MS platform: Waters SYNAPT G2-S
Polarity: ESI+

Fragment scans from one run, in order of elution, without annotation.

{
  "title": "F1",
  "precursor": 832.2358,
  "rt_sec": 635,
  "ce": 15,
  "productMz": [147.0658, 207.0332, 221.0841, 266.9992, 281.0508, 282.0515, 326.9650, 341.0177, 355.0705, 356.0692, 357.0635, 415.0347, 429.0858, 832.2385],
  "intensity": [170, 144, 557, 296, 811, 186, 96, 183, 999, 301, 105, 142, 124, 189]
}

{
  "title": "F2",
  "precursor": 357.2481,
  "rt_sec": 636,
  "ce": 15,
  "productMz": [108.0794, 110.0745, 124.0789, 136.0786, 179.1172, 184.1071, 191.1208, 198.1389, 207.1128, 229.1553, 268.2987, 281.1033, 341.0138, 357.2528],
  "intensity": [208, 179, 197, 254, 205, 185, 197, 189, 204, 802, 842, 216, 242, 999]
}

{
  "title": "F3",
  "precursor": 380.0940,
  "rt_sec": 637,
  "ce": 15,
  "productMz": [114.0535, 133.0284, 135.1162, 148.0856, 183.1257, 212.1073, 237.1534, 239.9119, 270.1569, 271.1855, 299.2101, 355.1707, 363.1501, 365.2072],
  "intensity": [544, 661, 631, 470, 485, 999, 485, 676, 500, 500, 764, 602, 617, 500]
}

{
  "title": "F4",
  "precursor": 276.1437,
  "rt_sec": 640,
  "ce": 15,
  "productMz": [120.0822, 144.1033, 154.0779, 171.0316, 173.0506, 183.0354, 183.1480, 201.0461, 202.0501, 206.1519],
  "intensity": [62, 34, 39, 67, 148, 55, 79, 999, 81, 122]
}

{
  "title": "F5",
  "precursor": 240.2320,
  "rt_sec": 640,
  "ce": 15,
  "productMz": [110.0606, 117.1128, 121.0404, 125.1083, 139.1248, 153.0731, 165.0754, 176.0790, 186.1269, 192.9837, 194.1172, 205.0382, 224.1426, 240.2284],
  "intensity": [525, 420, 355, 513, 420, 447, 368, 460, 420, 407, 355, 499, 368, 999]
}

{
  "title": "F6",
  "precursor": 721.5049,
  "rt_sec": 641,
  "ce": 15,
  "productMz": [221.0840, 252.1372, 298.6835, 306.1054, 333.2215, 468.8565, 524.2487, 539.1246, 578.2075, 591.3001, 608.3243, 652.3348, 666.3421, 682.2713],
  "intensity": [556, 556, 771, 556, 856, 542, 671, 870, 657, 899, 771, 599, 799, 999]
}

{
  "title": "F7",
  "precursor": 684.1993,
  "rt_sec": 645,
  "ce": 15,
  "productMz": [147.0656, 207.0318, 221.0843, 266.9995, 281.0509, 324.9844, 341.0144, 341.0229, 342.0175, 343.0153, 355.0672, 400.9810, 429.0872, 430.0922],
  "intensity": [265, 463, 363, 244, 429, 165, 999, 339, 436, 290, 652, 213, 659, 218]
}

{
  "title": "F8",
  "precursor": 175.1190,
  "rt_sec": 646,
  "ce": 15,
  "productMz": [116.0767, 130.0782, 131.0958, 145.0651, 147.0813, 148.0737, 148.0903, 157.0409, 158.0906, 161.0806, 162.0914],
  "intensity": [551, 551, 482, 723, 517, 655, 999, 998, 792, 517, 482]
}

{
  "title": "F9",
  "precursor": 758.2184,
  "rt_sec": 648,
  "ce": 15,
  "productMz": [147.0659, 207.0319, 221.0842, 266.9984, 281.0508, 282.0506, 283.0524, 326.9656, 341.0171, 342.0179, 355.0676, 415.0341, 429.0867, 503.1034],
  "intensity": [241, 196, 304, 162, 999, 271, 108, 211, 471, 179, 145, 144, 198, 139]
}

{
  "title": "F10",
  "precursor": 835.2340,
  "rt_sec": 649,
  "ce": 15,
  "productMz": [207.0334, 221.0835, 222.0827, 266.9988, 281.0455, 281.0535, 282.0518, 283.0466, 342.0206, 355.0710, 356.0711, 357.0660, 417.0312, 835.2328],
  "intensity": [176, 832, 397, 266, 247, 438, 770, 577, 301, 999, 749, 816, 214, 362]
}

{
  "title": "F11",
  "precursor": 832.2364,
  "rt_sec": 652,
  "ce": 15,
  "productMz": [147.0673, 207.0325, 221.0838, 266.9985, 281.0499, 282.0518, 326.9660, 341.0176, 355.0696, 356.0705, 357.0682, 400.9869, 429.0891, 832.2399],
  "intensity": [110, 237, 470, 263, 713, 155, 124, 252, 999, 297, 154, 102, 105, 117]
}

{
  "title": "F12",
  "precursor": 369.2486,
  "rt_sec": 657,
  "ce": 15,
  "productMz": [128.1089, 144.1029, 196.0957, 241.1531, 242.1576, 266.9993, 268.2569, 268.2645, 269.2694, 296.1987, 324.1903, 324.3275, 328.9739, 369.2493],
  "intensity": [45, 46, 50, 618, 74, 59, 90, 431, 44, 80, 49, 81, 47, 999]
}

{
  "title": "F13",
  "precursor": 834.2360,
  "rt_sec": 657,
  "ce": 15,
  "productMz": [147.0655, 207.0313, 221.0845, 222.0869, 266.9996, 281.0475, 281.0551, 282.0518, 283.0481, 341.0150, 355.0662, 355.0755, 356.0702, 357.0680],
  "intensity": [427, 364, 777, 314, 500, 619, 377, 568, 358, 245, 705, 379, 957, 999]
}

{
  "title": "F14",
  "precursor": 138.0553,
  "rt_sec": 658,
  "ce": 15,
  "productMz": [107.0753, 124.2815],
  "intensity": [933, 999]
}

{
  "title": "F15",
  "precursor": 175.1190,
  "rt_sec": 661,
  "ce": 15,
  "productMz": [104.0511, 116.0508, 116.0620, 116.0720, 119.0474, 130.0955, 144.0771, 149.0707, 158.0998, 161.0705, 161.1095, 162.0899],
  "intensity": [372, 274, 372, 509, 294, 509, 999, 331, 470, 685, 803, 372]
}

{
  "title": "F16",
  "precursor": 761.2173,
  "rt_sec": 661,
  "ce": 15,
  "productMz": [147.0661, 209.0291, 221.0843, 281.0488, 282.0514, 283.0470, 284.0514, 328.9621, 341.0168, 342.0167, 343.0117, 417.0311, 505.1054, 761.2190],
  "intensity": [504, 269, 312, 999, 989, 785, 213, 215, 616, 321, 356, 303, 269, 312]
}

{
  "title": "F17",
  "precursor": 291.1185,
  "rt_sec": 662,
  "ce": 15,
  "productMz": [101.0255, 112.0391, 112.0770, 112.1105, 134.1191, 159.0990, 164.1055, 164.1107, 209.0827, 211.1694, 214.1045, 215.1535, 238.2273, 276.1211],
  "intensity": [625, 541, 493, 445, 601, 493, 519, 778, 505, 638, 638, 457, 999, 554]
}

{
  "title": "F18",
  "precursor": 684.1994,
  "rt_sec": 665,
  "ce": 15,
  "productMz": [147.0666, 207.0314, 221.0842, 266.9984, 281.0459, 281.0544, 341.0184, 342.0175, 343.0157, 355.0693, 400.9850, 429.0872, 430.0844, 684.2017],
  "intensity": [232, 212, 223, 263, 105, 162, 999, 295, 216, 429, 109, 445, 130, 106]
}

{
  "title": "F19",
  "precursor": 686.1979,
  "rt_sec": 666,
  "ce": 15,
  "productMz": [207.0296, 208.0329, 221.0831, 266.9973, 283.0475, 341.0185, 342.0171, 343.0169, 355.0692, 402.9741, 429.0869, 430.0862, 431.0780, 431.0900],
  "intensity": [450, 368, 456, 266, 254, 999, 618, 982, 400, 270, 361, 264, 233, 366]
}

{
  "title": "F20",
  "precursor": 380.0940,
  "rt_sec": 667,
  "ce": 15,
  "productMz": [129.1414, 141.0703, 154.0189, 170.0957, 180.0758, 208.1126, 218.1205, 228.9914, 261.1198, 265.1939, 276.0911, 279.0477, 295.0887, 323.0278],
  "intensity": [999, 509, 842, 646, 568, 607, 764, 509, 764, 588, 509, 509, 529, 548]
}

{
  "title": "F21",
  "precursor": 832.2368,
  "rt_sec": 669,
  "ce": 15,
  "productMz": [147.0656, 207.0328, 221.0842, 266.9983, 267.9980, 281.0501, 282.0510, 341.0180, 355.0685, 356.0705, 357.0665, 400.9845, 503.1066, 832.2391],
  "intensity": [249, 133, 470, 263, 103, 797, 246, 193, 999, 270, 186, 120, 94, 169]
}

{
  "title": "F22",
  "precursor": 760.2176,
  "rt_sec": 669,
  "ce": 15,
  "productMz": [147.0647, 207.0323, 221.0840, 222.0823, 267.0015, 281.0508, 282.0500, 283.0484, 326.9667, 341.0171, 342.0119, 342.0193, 343.0156, 760.2167],
  "intensity": [335, 209, 495, 189, 155, 999, 509, 398, 155, 587, 144, 370, 205, 221]
}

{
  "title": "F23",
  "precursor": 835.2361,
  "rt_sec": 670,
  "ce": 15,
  "productMz": [147.0651, 221.0855, 223.0797, 266.9984, 281.0502, 282.0496, 283.0474, 341.0212, 355.0622, 355.0735, 356.0705, 357.0694, 358.0679, 835.2334],
  "intensity": [246, 574, 217, 336, 999, 467, 599, 307, 415, 480, 837, 912, 326, 230]
}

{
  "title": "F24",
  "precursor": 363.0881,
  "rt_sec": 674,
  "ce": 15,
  "productMz": [128.0401, 146.0640],
  "intensity": [104, 999]
}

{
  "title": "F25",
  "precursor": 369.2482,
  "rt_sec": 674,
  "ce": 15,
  "productMz": [116.1086, 128.1062, 144.1021, 150.0927, 196.1025, 241.1550, 242.1606, 250.9708, 266.9999, 268.2618, 324.1906, 324.3224, 325.3287, 369.2496],
  "intensity": [47, 62, 38, 35, 49, 731, 56, 46, 36, 320, 31, 75, 35, 999]
}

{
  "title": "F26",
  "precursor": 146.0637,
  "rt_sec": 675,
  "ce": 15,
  "productMz": [108.9550, 128.0415, 129.0432, 131.0630, 133.0839],
  "intensity": [783, 999, 405, 405, 513]
}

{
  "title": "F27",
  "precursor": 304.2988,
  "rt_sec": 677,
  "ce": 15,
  "productMz": [112.1116, 129.1375, 163.0862, 190.0877, 212.2378, 213.2425, 217.1712, 232.1345, 262.1820, 265.1156, 266.9956, 271.1691, 290.1686, 304.2972],
  "intensity": [180, 52, 62, 57, 999, 206, 85, 53, 137, 49, 50, 59, 62, 652]
}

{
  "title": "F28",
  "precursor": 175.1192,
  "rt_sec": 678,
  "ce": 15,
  "productMz": [103.0067, 112.0876, 112.1144, 117.0725, 130.0983, 130.1245, 134.0572, 134.0640, 135.0679, 140.9414, 151.0551, 157.0413, 157.0459, 158.9473],
  "intensity": [540, 517, 634, 611, 846, 681, 728, 987, 564, 989, 540, 887, 999, 702]
}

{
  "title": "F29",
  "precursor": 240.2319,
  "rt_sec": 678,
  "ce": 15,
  "productMz": [109.0770, 110.0697, 113.0720, 119.0887, 122.0766, 123.0569, 168.0687, 169.1352, 170.0829, 186.1034, 191.0033, 193.1097, 206.9979, 240.2335],
  "intensity": [168, 122, 138, 133, 148, 219, 117, 143, 117, 153, 148, 168, 148, 999]
}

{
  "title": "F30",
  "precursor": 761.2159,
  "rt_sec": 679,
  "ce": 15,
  "productMz": [147.0656, 221.0852, 223.0804, 281.0502, 282.0510, 283.0450, 283.0533, 284.0565, 328.9658, 341.0165, 343.0085, 343.0149, 344.0121, 761.2163],
  "intensity": [374, 349, 266, 999, 604, 382, 374, 207, 334, 460, 171, 427, 204, 266]
}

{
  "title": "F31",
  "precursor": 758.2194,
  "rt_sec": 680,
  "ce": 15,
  "productMz": [147.0661, 207.0320, 221.0845, 266.9978, 281.0504, 282.0507, 326.9665, 341.0173, 343.0157, 355.0715, 415.0336, 429.0871, 503.1058, 758.2267],
  "intensity": [260, 253, 305, 115, 999, 219, 126, 487, 111, 102, 101, 132, 122, 102]
}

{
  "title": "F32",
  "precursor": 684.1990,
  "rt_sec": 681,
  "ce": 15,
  "productMz": [147.0666, 207.0334, 221.0807, 221.0874, 266.9993, 281.0497, 341.0159, 342.0186, 343.0140, 355.0676, 356.0706, 400.9821, 429.0884, 430.0873],
  "intensity": [213, 315, 158, 196, 237, 286, 999, 337, 195, 257, 119, 120, 439, 144]
}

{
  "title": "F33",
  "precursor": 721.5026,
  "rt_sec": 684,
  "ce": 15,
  "productMz": [184.0423, 209.0532, 251.1144, 361.6832, 444.9993, 446.1986, 539.7988, 600.1845, 628.9007, 660.3389, 698.5442, 709.8553, 713.8460, 716.3792],
  "intensity": [676, 630, 669, 692, 645, 645, 738, 630, 645, 999, 630, 645, 845, 999]
}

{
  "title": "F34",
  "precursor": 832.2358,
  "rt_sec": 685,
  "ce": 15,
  "productMz": [147.0654, 207.0318, 221.0841, 266.9991, 281.0499, 282.0493, 326.9636, 341.0149, 355.0676, 356.0647, 356.0723, 357.0675, 415.0362, 429.0854],
  "intensity": [227, 224, 649, 271, 771, 158, 136, 323, 999, 163, 239, 201, 139, 130]
}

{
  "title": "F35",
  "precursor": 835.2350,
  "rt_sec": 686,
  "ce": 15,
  "productMz": [221.0847, 222.0870, 223.0814, 266.9987, 267.9970, 268.9938, 281.0524, 282.0493, 283.0486, 343.0146, 355.0682, 356.0705, 357.0650, 358.0674],
  "intensity": [686, 233, 370, 669, 233, 297, 895, 489, 291, 284, 999, 564, 716, 316]
}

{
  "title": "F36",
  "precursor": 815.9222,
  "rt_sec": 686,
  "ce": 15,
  "productMz": [149.8427, 371.2657, 443.2086, 634.3431, 708.0433, 711.2994, 720.7303, 727.0193, 727.3545, 735.3129, 754.3194, 792.1389, 807.7227, 811.7662],
  "intensity": [999, 430, 838, 415, 592, 407, 546, 423, 500, 461, 461, 453, 561, 592]
}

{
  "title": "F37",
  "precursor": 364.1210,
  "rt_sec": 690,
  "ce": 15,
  "productMz": [108.0683, 131.0751, 136.0602, 138.0555, 139.1676, 143.0280, 143.0343, 146.0616, 157.1230, 184.0958, 245.0925, 260.1082, 326.9622, 364.1231],
  "intensity": [201, 217, 341, 459, 403, 208, 830, 759, 217, 227, 449, 222, 429, 999]
}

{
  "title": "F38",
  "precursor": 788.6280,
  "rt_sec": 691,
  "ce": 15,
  "productMz": [180.9876, 221.1109, 333.1210, 435.2836, 485.9477, 513.3441, 541.2938, 542.8254, 643.3536, 693.3395, 731.5985, 736.3074, 767.4012, 772.4048],
  "intensity": [741, 699, 548, 516, 537, 527, 527, 634, 505, 559, 591, 999, 591, 634]
}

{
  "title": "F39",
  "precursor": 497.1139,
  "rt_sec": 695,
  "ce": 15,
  "productMz": [136.0614, 137.0573, 148.0651, 179.0278, 183.1156, 261.1268, 263.0459, 293.0999, 307.1793, 348.0730, 411.7982, 437.1412, 438.2541, 439.1400],
  "intensity": [999, 56, 51, 50, 51, 55, 54, 77, 56, 100, 59, 65, 58, 51]
}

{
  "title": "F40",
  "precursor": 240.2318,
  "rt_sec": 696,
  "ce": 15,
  "productMz": [110.0996, 111.0987, 128.1081, 137.0335, 155.0724, 158.9501, 184.1165, 186.1090, 195.1496, 213.1145, 223.1231, 225.1189, 234.1733, 240.2332],
  "intensity": [431, 329, 570, 355, 380, 355, 429, 456, 393, 405, 456, 709, 532, 999]
}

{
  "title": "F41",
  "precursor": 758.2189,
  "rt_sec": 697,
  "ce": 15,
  "productMz": [147.0657, 207.0327, 221.0835, 266.9981, 281.0500, 282.0523, 283.0477, 326.9638, 341.0164, 342.0193, 355.0695, 415.0365, 429.0865, 503.1051],
  "intensity": [260, 192, 240, 97, 999, 274, 100, 130, 436, 106, 141, 153, 135, 93]
}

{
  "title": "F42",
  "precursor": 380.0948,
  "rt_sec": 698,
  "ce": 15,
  "productMz": [116.0720, 120.0792, 125.0722, 127.0331, 133.0891, 134.1158, 142.9699, 203.1297, 206.1291, 211.1158, 274.1157, 320.1922, 324.3215, 348.1829],
  "intensity": [847, 830, 593, 660, 559, 542, 999, 542, 711, 660, 542, 660, 864, 677]
}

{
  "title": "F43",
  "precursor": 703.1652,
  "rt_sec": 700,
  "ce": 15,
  "productMz": [198.0475, 251.1559, 339.1658, 378.1976, 407.2395, 428.2131, 430.0993, 430.2167, 554.2838, 566.3666, 627.7605, 638.8621, 647.8269, 703.1654],
  "intensity": [38, 70, 106, 41, 43, 42, 36, 48, 37, 44, 38, 44, 56, 999]
}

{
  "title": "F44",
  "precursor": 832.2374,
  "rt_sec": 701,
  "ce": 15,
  "productMz": [147.0659, 207.0320, 221.0841, 222.0846, 266.9986, 281.0505, 282.0545, 341.0179, 342.0168, 355.0693, 356.0717, 357.0699, 415.0343, 832.2472],
  "intensity": [220, 181, 470, 106, 336, 666, 88, 271, 89, 999, 363, 124, 125, 95]
}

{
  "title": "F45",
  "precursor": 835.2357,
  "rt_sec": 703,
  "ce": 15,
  "productMz": [147.0639, 207.0317, 221.0837, 267.0037, 281.0491, 282.0498, 283.0446, 283.0533, 343.0144, 355.0669, 355.0745, 356.0658, 356.0747, 357.0663],
  "intensity": [224, 274, 508, 297, 866, 333, 384, 240, 190, 488, 257, 292, 222, 999]
}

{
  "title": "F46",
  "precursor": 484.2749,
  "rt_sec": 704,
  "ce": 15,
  "productMz": [121.0663, 126.0890, 128.1049, 195.1105, 213.1221, 240.1680, 240.1732, 278.1841, 351.2371, 369.2490, 377.7604, 394.4303, 472.1548, 484.2755],
  "intensity": [19, 19, 30, 30, 20, 36, 45, 19, 228, 78, 18, 21, 17, 999]
}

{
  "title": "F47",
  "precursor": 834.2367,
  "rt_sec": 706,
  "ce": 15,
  "productMz": [147.0650, 207.0324, 221.0851, 222.0856, 266.9948, 281.0504, 282.0524, 283.0484, 326.9666, 341.0169, 343.0150, 355.0674, 356.0711, 357.0643],
  "intensity": [226, 317, 545, 333, 298, 621, 449, 417, 183, 218, 281, 999, 599, 541]
}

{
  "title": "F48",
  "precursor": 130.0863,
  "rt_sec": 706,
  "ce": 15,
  "productMz": [108.8812],
  "intensity": [999]
}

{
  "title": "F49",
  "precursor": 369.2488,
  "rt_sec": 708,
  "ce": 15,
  "productMz": [124.1130, 168.1043, 197.1647, 238.1687, 241.1512, 241.1579, 250.9677, 254.1577, 266.9970, 268.2668, 324.3235, 327.9762, 352.1553, 369.2515],
  "intensity": [87, 116, 254, 92, 299, 578, 92, 92, 223, 980, 284, 133, 83, 999]
}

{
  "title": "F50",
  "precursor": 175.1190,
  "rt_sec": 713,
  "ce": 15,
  "productMz": [103.0300, 114.0424, 121.0767, 131.0895, 135.0907, 139.0340, 140.9434, 144.0807, 156.9598, 157.0426, 158.9513, 159.0480, 160.0764, 168.8367],
  "intensity": [450, 633, 366, 350, 350, 250, 999, 350, 316, 250, 749, 266, 366, 433]
}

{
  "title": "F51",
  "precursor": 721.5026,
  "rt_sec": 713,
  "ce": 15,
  "productMz": [110.0709, 133.0614, 179.0561, 207.0295, 249.1376, 461.2674, 531.0944, 535.1574, 552.8054, 619.8444, 680.3834, 702.6080, 715.9915, 721.4935],
  "intensity": [784, 674, 787, 650, 687, 924, 662, 674, 612, 699, 712, 999, 662, 948]
}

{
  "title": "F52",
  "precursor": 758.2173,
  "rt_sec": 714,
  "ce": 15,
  "productMz": [147.0655, 207.0317, 221.0832, 266.9998, 281.0505, 282.0517, 283.0511, 326.9656, 341.0182, 342.0162, 343.0155, 355.0699, 415.0343, 758.2166],
  "intensity": [258, 176, 261, 120, 999, 340, 136, 177, 448, 111, 104, 118, 220, 127]
}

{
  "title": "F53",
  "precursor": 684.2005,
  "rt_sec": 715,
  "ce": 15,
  "productMz": [147.0668, 207.0318, 221.0841, 267.0013, 281.0491, 341.0168, 342.0167, 343.0106, 355.0688, 356.0700, 400.9867, 429.0847, 429.0939, 430.0916],
  "intensity": [169, 422, 341, 205, 264, 999, 377, 106, 422, 119, 133, 303, 134, 107]
}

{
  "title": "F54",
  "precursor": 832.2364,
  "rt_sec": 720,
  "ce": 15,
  "productMz": [147.0658, 207.0286, 207.0363, 221.0844, 266.9980, 281.0499, 326.9650, 341.0113, 341.0206, 355.0692, 356.0699, 357.0694, 400.9836, 415.0349],
  "intensity": [227, 96, 94, 542, 250, 715, 189, 140, 211, 999, 333, 171, 168, 126]
}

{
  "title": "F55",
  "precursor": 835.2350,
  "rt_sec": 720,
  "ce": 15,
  "productMz": [147.0658, 221.0850, 222.0817, 223.0837, 266.9992, 268.9981, 281.0524, 282.0542, 283.0482, 341.0165, 355.0691, 356.0664, 357.0674, 358.0733],
  "intensity": [304, 646, 283, 369, 584, 308, 568, 293, 388, 273, 999, 541, 827, 236]
}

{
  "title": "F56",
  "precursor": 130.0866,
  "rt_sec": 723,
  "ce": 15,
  "productMz": [100.1782, 100.3477, 103.2243, 103.4229, 104.5186, 105.1374, 108.7564, 110.5883, 113.6529, 115.2160, 120.2795, 122.7329, 126.7762, 127.4497],
  "intensity": [957, 404, 531, 358, 446, 404, 999, 489, 765, 361, 468, 404, 404, 574]
}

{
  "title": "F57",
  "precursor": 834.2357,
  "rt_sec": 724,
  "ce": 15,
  "productMz": [147.0663, 221.0834, 222.0822, 223.0818, 266.9973, 268.0014, 281.0499, 282.0510, 283.0490, 343.0197, 355.0694, 356.0684, 357.0670, 834.2239],
  "intensity": [497, 513, 270, 229, 458, 260, 999, 659, 393, 205, 926, 859, 463, 245]
}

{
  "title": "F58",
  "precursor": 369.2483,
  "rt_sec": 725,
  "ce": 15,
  "productMz": [105.0696, 124.0754, 128.1077, 155.0907, 197.1646, 207.1497, 220.1902, 241.1543, 241.1615, 266.9987, 268.2615, 269.2667, 324.3260, 369.2507],
  "intensity": [74, 49, 46, 60, 72, 57, 75, 59, 80, 64, 999, 73, 153, 433]
}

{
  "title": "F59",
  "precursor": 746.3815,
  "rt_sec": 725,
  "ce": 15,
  "productMz": [451.2571, 474.1365, 518.7686, 596.5998, 624.5400, 637.7691, 651.1346, 654.7688, 702.2241, 709.3600, 714.3164, 720.1930, 737.3915, 746.3900],
  "intensity": [711, 624, 768, 576, 576, 759, 644, 692, 682, 634, 653, 999, 701, 749]
}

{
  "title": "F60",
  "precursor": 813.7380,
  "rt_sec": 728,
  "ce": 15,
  "productMz": [129.1023, 337.1541, 514.8239, 630.8945, 683.8458, 696.1505, 742.3678, 763.4214, 771.6541, 779.6788, 789.2703, 791.3831, 793.9079, 810.5583],
  "intensity": [870, 468, 454, 566, 573, 503, 524, 433, 538, 839, 999, 553, 468, 496]
}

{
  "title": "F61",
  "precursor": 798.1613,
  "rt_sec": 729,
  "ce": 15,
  "productMz": [120.0803, 184.0742, 474.2639, 608.9713, 625.2366, 643.7230, 654.3592, 755.8740, 776.3889, 777.8796, 782.3819, 787.8666, 795.9721, 796.3868],
  "intensity": [666, 729, 675, 522, 594, 639, 513, 648, 513, 585, 999, 954, 918, 918]
}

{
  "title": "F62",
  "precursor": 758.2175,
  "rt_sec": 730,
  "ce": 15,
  "productMz": [147.0666, 207.0331, 221.0842, 266.9981, 281.0503, 282.0513, 326.9632, 341.0176, 342.0175, 355.0699, 415.0339, 416.0374, 503.1084, 758.2144],
  "intensity": [264, 226, 352, 186, 999, 310, 182, 723, 102, 187, 233, 97, 159, 135]
}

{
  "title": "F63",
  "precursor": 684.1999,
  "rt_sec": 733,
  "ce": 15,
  "productMz": [147.0657, 207.0339, 221.0822, 266.9985, 281.0477, 281.0548, 324.9849, 341.0174, 342.0154, 343.0110, 355.0720, 429.0873, 430.0889, 684.1901],
  "intensity": [362, 365, 251, 265, 176, 100, 100, 999, 230, 94, 345, 423, 210, 106]
}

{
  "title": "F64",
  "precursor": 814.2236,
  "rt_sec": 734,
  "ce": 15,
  "productMz": [120.0818, 245.1303, 532.7499, 588.3443, 617.9350, 715.0592, 715.9939, 720.7796, 744.3914, 745.9921, 775.6804, 779.4468, 793.3404, 803.4324],
  "intensity": [652, 611, 644, 603, 578, 520, 520, 743, 528, 685, 875, 867, 999, 694]
}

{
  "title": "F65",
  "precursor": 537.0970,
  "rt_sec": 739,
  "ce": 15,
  "productMz": [114.0386, 131.0437, 136.0626, 137.0639, 183.1125, 281.0501, 293.0906, 410.0212, 428.0402, 437.1423, 437.1539, 476.2866, 476.7911, 508.0001],
  "intensity": [78, 68, 999, 97, 68, 82, 125, 145, 70, 149, 240, 81, 107, 143]
}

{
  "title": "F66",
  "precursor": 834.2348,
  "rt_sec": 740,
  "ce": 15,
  "productMz": [147.0667, 207.0324, 221.0838, 223.0823, 281.0483, 281.0548, 282.0508, 283.0482, 341.0189, 355.0694, 356.0661, 356.0735, 357.0673, 834.2312],
  "intensity": [350, 334, 612, 247, 657, 299, 903, 313, 410, 999, 332, 400, 600, 265]
}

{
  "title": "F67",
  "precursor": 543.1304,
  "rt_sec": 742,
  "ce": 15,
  "productMz": [110.0694, 112.0875, 126.0542, 134.1160, 136.0601, 184.0696, 410.2329, 448.2517, 462.2962, 480.2753, 521.2836, 524.6183, 525.6420, 543.1281],
  "intensity": [33, 50, 42, 36, 38, 44, 42, 41, 39, 35, 52, 37, 37, 999]
}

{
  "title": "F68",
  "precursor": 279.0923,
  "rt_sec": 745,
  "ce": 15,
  "productMz": [128.0652, 153.0678, 154.0784, 170.0266, 171.0362, 173.0513, 183.0344, 201.0462, 202.0512, 279.0934],
  "intensity": [41, 34, 37, 38, 105, 180, 111, 999, 206, 448]
}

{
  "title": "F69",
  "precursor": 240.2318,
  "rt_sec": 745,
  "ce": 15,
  "productMz": [109.0782, 124.0783, 128.1055, 160.0875, 167.0719, 177.1115, 178.0873, 180.1271, 181.1716, 198.1303, 204.1362, 212.0930, 214.0948, 240.2328],
  "intensity": [247, 376, 247, 275, 999, 238, 284, 458, 330, 348, 374, 385, 284, 273]
}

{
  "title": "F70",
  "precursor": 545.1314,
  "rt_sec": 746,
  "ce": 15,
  "productMz": [105.0701, 177.1028, 193.0137, 219.1223, 322.1485, 347.1426, 360.1495, 384.1900, 388.1893, 451.3614, 497.5958, 526.6035, 541.6409, 545.1320],
  "intensity": [90, 72, 113, 98, 98, 113, 84, 109, 121, 72, 100, 162, 80, 999]
}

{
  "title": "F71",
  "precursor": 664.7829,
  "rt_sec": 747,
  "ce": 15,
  "productMz": [147.0921, 148.0977, 169.8291, 239.9189, 359.1007, 427.4289, 456.7228, 496.2658, 582.9782, 595.5410, 635.7657, 636.2569, 636.2753, 664.7859],
  "intensity": [999, 81, 42, 47, 167, 42, 60, 73, 44, 44, 311, 56, 62, 52]
}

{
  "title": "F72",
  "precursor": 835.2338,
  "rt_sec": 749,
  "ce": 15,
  "productMz": [221.0862, 266.9979, 267.9958, 268.9967, 281.0493, 282.0513, 283.0487, 341.0190, 343.0161, 355.0630, 355.0722, 356.0719, 357.0645, 835.2391],
  "intensity": [757, 339, 310, 360, 704, 576, 447, 505, 390, 605, 826, 720, 999, 394]
}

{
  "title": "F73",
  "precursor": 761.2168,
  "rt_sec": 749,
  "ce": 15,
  "productMz": [148.0698, 207.0307, 221.0846, 281.0508, 282.0457, 282.0541, 283.0450, 283.0531, 284.0532, 341.0159, 342.0139, 343.0125, 431.0881, 699.9759],
  "intensity": [297, 319, 289, 999, 566, 461, 636, 405, 361, 436, 302, 554, 289, 232]
}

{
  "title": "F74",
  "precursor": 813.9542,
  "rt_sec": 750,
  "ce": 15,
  "productMz": [120.0810, 129.1036, 184.0748, 459.0336, 522.0689, 588.0877, 649.1319, 709.6777, 720.6077, 738.9948, 759.6838, 769.1815, 780.1730, 805.2861],
  "intensity": [552, 372, 338, 372, 542, 598, 346, 697, 590, 466, 513, 999, 611, 368]
}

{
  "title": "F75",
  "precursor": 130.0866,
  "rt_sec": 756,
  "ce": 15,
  "productMz": [101.9811, 103.1120, 108.9674, 110.9244, 112.1108, 114.0088, 119.1588, 119.9361, 130.0858],
  "intensity": [353, 328, 341, 517, 376, 999, 470, 694, 324]
}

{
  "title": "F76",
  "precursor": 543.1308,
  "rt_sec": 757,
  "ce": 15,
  "productMz": [136.1114, 155.0827, 237.0738, 289.1619, 340.8455, 441.2532, 446.7149, 455.8785, 505.9912, 531.7022, 531.7470, 535.2574, 540.9537, 543.1339],
  "intensity": [53, 75, 46, 58, 46, 49, 50, 60, 66, 59, 62, 54, 57, 999]
}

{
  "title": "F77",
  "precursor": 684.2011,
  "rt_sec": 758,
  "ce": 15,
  "productMz": [147.0662, 207.0330, 221.0843, 266.9992, 281.0494, 324.9859, 341.0175, 342.0215, 355.0653, 355.0722, 356.0751, 400.9816, 429.0852, 430.0878],
  "intensity": [213, 383, 442, 359, 257, 223, 999, 160, 121, 168, 120, 132, 542, 187]
}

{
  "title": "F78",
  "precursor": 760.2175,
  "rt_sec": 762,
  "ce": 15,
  "productMz": [147.0655, 207.0324, 221.0854, 281.0507, 282.0460, 282.0532, 283.0489, 326.9618, 341.0185, 342.0125, 342.0201, 355.0698, 356.0681, 760.2216],
  "intensity": [335, 410, 368, 999, 245, 491, 618, 209, 408, 205, 364, 165, 217, 211]
}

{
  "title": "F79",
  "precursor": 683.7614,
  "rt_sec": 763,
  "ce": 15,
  "productMz": [147.0649, 207.0324, 221.0861, 281.0491, 324.9878, 341.0122, 341.0191, 342.0168, 343.0166, 355.0683, 429.0792, 429.0881, 430.0897, 582.2039],
  "intensity": [305, 413, 373, 314, 219, 335, 999, 361, 202, 362, 250, 614, 205, 220]
}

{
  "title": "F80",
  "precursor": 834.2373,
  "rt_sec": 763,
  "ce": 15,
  "productMz": [147.0658, 221.0835, 222.0839, 267.0004, 267.9993, 268.9965, 281.0489, 281.0548, 282.0493, 283.0457, 341.0157, 355.0685, 356.0692, 357.0681],
  "intensity": [234, 797, 235, 178, 256, 219, 629, 264, 393, 370, 194, 999, 589, 346]
}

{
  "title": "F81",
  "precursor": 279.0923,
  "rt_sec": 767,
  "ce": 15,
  "productMz": [128.0627, 130.0663, 154.0772, 171.0359, 173.0483, 173.0540, 201.0466, 202.0480, 248.9859, 279.0914],
  "intensity": [59, 42, 42, 153, 55, 57, 999, 151, 63, 294]
}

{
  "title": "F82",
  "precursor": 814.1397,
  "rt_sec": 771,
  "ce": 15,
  "productMz": [136.0782, 159.0920, 184.0722, 519.2584, 677.0373, 696.2837, 704.7000, 717.0764, 732.8173, 777.8007, 782.6975, 792.7994, 804.7106, 812.3970],
  "intensity": [603, 545, 714, 636, 519, 707, 558, 616, 532, 876, 999, 571, 779, 836]
}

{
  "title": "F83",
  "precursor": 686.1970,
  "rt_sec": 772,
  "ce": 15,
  "productMz": [129.1038, 147.0665, 266.9997, 341.0179, 342.0104, 342.0199, 343.0167, 344.0139, 355.0762, 356.0674, 357.0657, 402.9763, 430.0901, 431.0853],
  "intensity": [421, 457, 699, 999, 393, 903, 817, 542, 388, 382, 434, 400, 539, 445]
}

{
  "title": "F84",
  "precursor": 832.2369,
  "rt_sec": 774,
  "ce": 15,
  "productMz": [147.0671, 207.0313, 221.0840, 266.9978, 281.0514, 282.0457, 283.0499, 326.9655, 341.0177, 355.0691, 356.0706, 357.0655, 415.0339, 832.2388],
  "intensity": [269, 195, 625, 336, 710, 99, 93, 92, 342, 999, 374, 94, 120, 167]
}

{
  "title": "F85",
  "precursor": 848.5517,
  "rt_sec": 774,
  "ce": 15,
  "productMz": [129.1012, 431.2639, 608.9734, 738.7652, 745.6323, 788.5645, 800.9183, 810.2230, 822.5695, 830.3159, 830.4320, 830.5810, 839.7760, 844.3045],
  "intensity": [475, 798, 416, 563, 563, 617, 480, 416, 593, 519, 490, 999, 470, 441]
}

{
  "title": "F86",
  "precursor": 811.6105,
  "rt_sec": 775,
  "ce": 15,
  "productMz": [120.0835, 129.1018, 199.1044, 245.1331, 417.2367, 666.2932, 686.1708, 720.7978, 793.2478, 793.2631, 804.7598, 805.1879, 807.8210, 810.0826],
  "intensity": [533, 999, 491, 533, 486, 517, 480, 475, 491, 512, 527, 606, 449, 653]
}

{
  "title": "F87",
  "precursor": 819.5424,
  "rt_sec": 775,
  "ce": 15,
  "productMz": [115.0879, 211.1136, 233.2044, 371.9173, 622.2622, 630.6671, 783.2776, 785.6469, 795.9839, 806.0643, 807.7095, 808.2524, 813.4659, 814.6772],
  "intensity": [536, 551, 558, 668, 551, 588, 786, 573, 999, 889, 602, 808, 595, 595]
}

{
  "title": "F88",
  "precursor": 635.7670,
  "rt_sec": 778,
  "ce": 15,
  "productMz": [147.0917, 179.1768, 198.1260, 269.0887, 296.0869, 325.1542, 359.0987, 359.1066, 362.6635, 457.2188, 470.1564, 506.1003, 599.4523, 622.3269],
  "intensity": [999, 134, 149, 128, 157, 155, 170, 141, 128, 160, 220, 187, 178, 160]
}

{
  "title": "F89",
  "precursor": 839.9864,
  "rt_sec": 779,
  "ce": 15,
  "productMz": [352.2445, 650.4782, 711.8066, 751.3584, 780.4049, 794.7744, 805.4339, 806.9168, 815.5312, 824.6433, 833.1506, 834.5605, 834.8658, 838.4503],
  "intensity": [554, 765, 617, 562, 632, 913, 624, 546, 593, 718, 999, 952, 671, 740]
}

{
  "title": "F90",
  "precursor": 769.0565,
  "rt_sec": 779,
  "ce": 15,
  "productMz": [120.0806, 129.1035, 237.1346, 502.9605, 639.9742, 651.3083, 712.3342, 716.7184, 721.3961, 733.1665, 750.0572, 752.7890, 766.1532, 767.3898],
  "intensity": [726, 866, 572, 632, 555, 999, 555, 905, 580, 828, 691, 820, 589, 718]
}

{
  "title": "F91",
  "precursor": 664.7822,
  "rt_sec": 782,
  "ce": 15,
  "productMz": [140.1564, 147.0919, 148.0937, 148.0974, 359.0985, 360.1007, 456.7152, 456.7245, 457.2220, 534.2261, 635.7696, 636.2604, 636.2746, 636.7645],
  "intensity": [32, 999, 52, 46, 199, 47, 38, 67, 73, 34, 256, 111, 73, 33]
}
